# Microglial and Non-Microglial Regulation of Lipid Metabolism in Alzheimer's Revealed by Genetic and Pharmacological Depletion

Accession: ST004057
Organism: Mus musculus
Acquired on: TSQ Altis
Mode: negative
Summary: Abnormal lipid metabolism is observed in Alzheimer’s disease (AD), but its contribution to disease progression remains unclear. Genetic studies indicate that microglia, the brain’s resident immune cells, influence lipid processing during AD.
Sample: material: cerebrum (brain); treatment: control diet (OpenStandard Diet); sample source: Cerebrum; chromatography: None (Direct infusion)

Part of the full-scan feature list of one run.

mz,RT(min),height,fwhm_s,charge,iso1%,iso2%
985.0,0.02,4.2e4,2,-,-,-
707.6,0.02,4.1e4,3,-,-,-
714.6,0.03,6.6e4,3,-,-,-
935.6,0.03,4.5e4,4,-,-,-
840.7,0.03,7.7e4,6,-,-,-
958.8,0.03,5.7e4,4,-,-,-
912.3,0.03,5.6e4,5,-,-,-
921.9,0.03,3.6e4,7,-,-,-
629.1,0.04,5.4e4,2,-,-,-
525.8,0.04,5.2e4,4,-,-,-
899.7,0.04,4.6e4,3,-,-,-
731.2,0.04,4.5e4,3,-,-,-
958.5,0.04,3.6e4,5,-,-,-
800.0,0.04,3.4e4,3,-,-,-
743.8,0.05,7.8e4,5,-,-,-
512.0,0.05,6.8e4,5,-,-,-
653.0,0.05,5.9e4,5,-,-,-
936.8,0.05,5.4e4,5,-,-,-
758.3,0.05,5.1e4,2,-,-,-
975.5,0.05,4.4e4,2,1,93,-
510.0,0.05,4.2e4,3,-,-,-
638.6,0.05,4.1e4,6,-,-,-
996.8,0.05,2.7e4,4,1,92,-
800.8,0.06,7.6e4,7,-,-,-
729.8,0.06,6.6e4,7,-,-,-
527.8,0.06,6.3e4,5,-,-,-
646.4,0.06,5.4e4,2,-,-,-
529.7,0.06,4.9e4,5,-,-,-
691.7,0.06,4.3e4,4,-,-,-
858.2,0.06,3.9e4,3,-,-,-
913.0,0.06,3.8e4,3,-,-,-
990.8,0.06,3.8e4,4,-,-,-
985.1,0.06,3.6e4,3,-,-,-
695.4,0.06,3.6e4,5,-,-,-
611.6,0.06,2.7e4,4,-,-,-
869.8,0.07,4.1e4,6,-,-,-
982.0,0.07,2.9e4,4,-,-,-
852.9,0.08,8.6e4,2,-,-,-
649.1,0.08,5.9e4,12,-,-,-
938.7,0.08,5.1e4,2,1,62,-
661.6,0.08,4.8e4,4,-,-,-
868.1,0.08,4.7e4,4,-,-,-
893.0,0.08,4.6e4,2,1,88,-
618.5,0.08,4.6e4,9,-,-,-
957.8,0.08,4.4e4,7,-,-,-
839.6,0.08,1.2e5,6,-,-,-
698.5,0.08,7.4e4,3,-,-,-
884.0,0.08,6.8e4,5,-,-,-
649.6,0.08,6.7e4,7,-,-,-
590.6,0.08,6.2e4,4,-,-,-
960.4,0.08,6.0e4,3,-,-,-
595.8,0.08,5.3e4,4,-,-,-
674.1,0.08,4.8e4,4,-,-,-
608.9,0.08,4.1e4,4,-,-,-
910.5,0.08,4.1e4,4,-,-,-
621.7,0.08,4.0e4,2,-,-,-
992.7,0.08,3.8e4,4,-,-,-
655.7,0.08,3.5e4,4,-,-,-
994.9,0.08,3.4e4,2,-,-,-
533.6,0.09,7.5e4,4,-,-,-
625.2,0.09,6.6e4,3,-,-,-
609.9,0.09,6.6e4,6,-,-,-
785.9,0.09,6.5e4,2,-,-,-
697.4,0.09,5.9e4,3,-,-,-
914.6,0.09,5.8e4,2,-,-,-
913.7,0.09,4.5e4,7,-,-,-
588.2,0.09,4.4e4,7,-,-,-
951.5,0.09,4.1e4,4,-,-,-
977.9,0.09,2.9e4,5,-,-,-
612.6,0.09,2.8e4,4,-,-,-
784.5,0.10,9.7e4,4,-,-,-
656.7,0.10,8.4e4,2,-,-,-
634.0,0.10,6.8e4,6,-,-,-
592.3,0.10,6.0e4,4,-,-,-
901.0,0.10,5.6e4,4,-,-,-
969.4,0.10,4.9e4,8,-,-,-
711.0,0.10,4.8e4,4,-,-,-
580.1,0.10,4.7e4,4,-,-,-
731.9,0.10,4.5e4,3,-,-,-
617.0,0.10,4.2e4,7,-,-,-
873.0,0.10,4.2e4,7,-,-,-
579.3,0.10,2.9e4,4,-,-,-
948.9,0.10,2.8e4,4,-,-,-
854.5,0.11,8.1e4,5,-,-,-
683.3,0.11,6.9e4,6,-,-,-
663.9,0.11,6.7e4,5,-,-,-
755.9,0.11,6.4e4,7,-,-,-
980.8,0.11,5.9e4,2,-,-,-
634.9,0.11,5.7e4,3,-,-,-
631.2,0.11,5.6e4,5,-,-,-
703.8,0.11,5.6e4,4,-,-,-
860.3,0.11,5.5e4,3,-,-,-
593.7,0.11,5.0e4,10,-,-,-
623.7,0.11,4.9e4,4,-,-,-
509.7,0.11,4.9e4,4,-,-,-
961.5,0.11,4.5e4,10,-,-,-
939.1,0.11,4.4e4,4,-,-,-
632.9,0.11,4.2e4,5,-,-,-
732.9,0.11,4.0e4,9,-,-,-
917.4,0.11,4.0e4,4,-,-,-
527.4,0.11,3.3e4,3,-,-,-
994.2,0.11,3.1e4,2,-,-,-
917.8,0.11,2.4e4,4,-,-,-
598.7,0.12,8.1e4,11,-,-,-
523.4,0.12,6.8e4,2,-,-,-
630.8,0.12,6.6e4,3,-,-,-
696.6,0.12,6.6e4,4,-,-,-
688.8,0.12,6.4e4,6,-,-,-
644.8,0.12,5.9e4,3,-,-,-
589.3,0.12,5.6e4,3,1,44,-
706.9,0.12,5.1e4,7,-,-,-
597.4,0.12,5.0e4,2,-,-,-
876.8,0.12,5.0e4,2,-,-,-
662.3,0.12,4.8e4,9,-,-,-
595.0,0.12,4.7e4,4,-,-,-
799.5,0.12,3.9e4,6,-,-,-
505.9,0.12,3.3e4,4,-,-,-
647.6,0.13,9.8e4,3,-,-,-
601.8,0.13,6.2e4,9,-,-,-
862.1,0.13,6.2e4,3,-,-,-
656.2,0.13,6.1e4,4,-,-,-
660.8,0.13,5.1e4,7,-,-,-
787.2,0.13,4.9e4,2,-,-,-
901.8,0.13,4.7e4,4,-,-,-
990.3,0.13,3.8e4,4,-,-,-
711.8,0.13,9.9e4,5,-,-,-
681.3,0.13,8.5e4,3,-,-,-
623.4,0.13,8.3e4,10,-,-,-
766.0,0.13,6.7e4,3,-,-,-
984.4,0.13,6.6e4,4,-,-,-
965.7,0.13,6.0e4,4,-,-,-
952.5,0.13,5.9e4,3,1,61,-
662.8,0.13,5.6e4,9,-,-,-
908.4,0.13,5.1e4,4,-,-,-
653.8,0.13,5.0e4,6,-,-,-
631.7,0.13,4.8e4,11,-,-,-
734.1,0.13,4.0e4,8,-,-,-
919.3,0.14,7.4e4,6,-,-,-
624.9,0.14,7.1e4,8,-,-,-
526.9,0.14,6.7e4,8,-,-,-
759.6,0.14,6.5e4,7,-,-,-
999.5,0.14,6.1e4,3,-,-,-
715.0,0.14,5.8e4,18,-,-,-
627.6,0.14,5.7e4,8,-,-,-
668.7,0.14,5.2e4,13,-,-,-
735.0,0.14,4.8e4,4,-,-,-
694.9,0.14,4.3e4,4,-,-,-
955.4,0.14,4.2e4,4,-,-,-
634.3,0.15,9.8e4,7,-,-,-
800.4,0.15,7.3e4,6,-,-,-
737.4,0.15,6.4e4,4,-,-,-
896.7,0.15,5.9e4,5,-,-,-
962.3,0.15,5.7e4,7,-,-,-
980.4,0.15,5.6e4,11,-,-,-
525.5,0.15,5.6e4,10,-,-,-
993.0,0.15,4.5e4,5,-,-,-
901.0,0.15,4.4e4,4,-,-,-
955.9,0.15,4.2e4,6,-,-,-
811.6,0.16,9.1e4,12,-,-,-
756.6,0.16,8.2e4,12,-,-,-
695.6,0.16,7.3e4,9,-,-,-
629.1,0.16,7.2e4,7,-,-,-
607.4,0.16,7.1e4,4,-,-,-
867.6,0.16,7.0e4,5,-,-,-
826.5,0.16,6.8e4,6,-,-,-
639.7,0.16,6.7e4,5,-,-,-
597.7,0.16,6.7e4,5,-,-,-
602.3,0.16,6.4e4,11,-,-,-
667.2,0.16,5.8e4,8,-,-,-
605.5,0.16,5.4e4,5,-,-,-
587.7,0.16,5.2e4,10,-,-,-
783.2,0.16,5.2e4,4,-,-,-
898.7,0.16,4.9e4,7,-,-,-
943.6,0.16,4.9e4,12,-,-,-
926.1,0.16,4.8e4,3,-,-,-
819.8,0.16,4.8e4,9,-,-,-
931.3,0.16,2.5e4,8,-,-,-
573.5,0.17,8.7e4,3,-,-,-
982.4,0.17,7.7e4,3,-,-,-
611.3,0.17,7.6e4,7,-,-,-
603.7,0.17,7.3e4,6,-,-,-
843.0,0.17,7.1e4,4,-,-,-
959.5,0.17,6.7e4,3,-,-,-
969.7,0.17,6.7e4,6,1,62,-
630.8,0.17,6.7e4,4,-,-,-
962.6,0.17,6.5e4,2,-,-,-
924.3,0.17,5.5e4,7,-,-,-
918.5,0.17,4.8e4,13,-,-,-
608.1,0.17,4.5e4,4,-,-,-
732.4,0.17,4.4e4,5,-,-,-
995.4,0.17,2.3e4,4,-,-,-
514.9,0.18,1.0e5,3,-,-,-
733.3,0.18,6.5e4,8,-,-,-
870.5,0.18,6.2e4,5,-,-,-
988.4,0.18,5.7e4,3,-,-,-
647.1,0.18,5.6e4,10,-,-,-
637.3,0.18,5.5e4,4,-,-,-
937.9,0.18,5.3e4,9,-,-,-
705.1,0.18,5.0e4,7,-,-,-
874.2,0.18,4.6e4,8,-,-,-
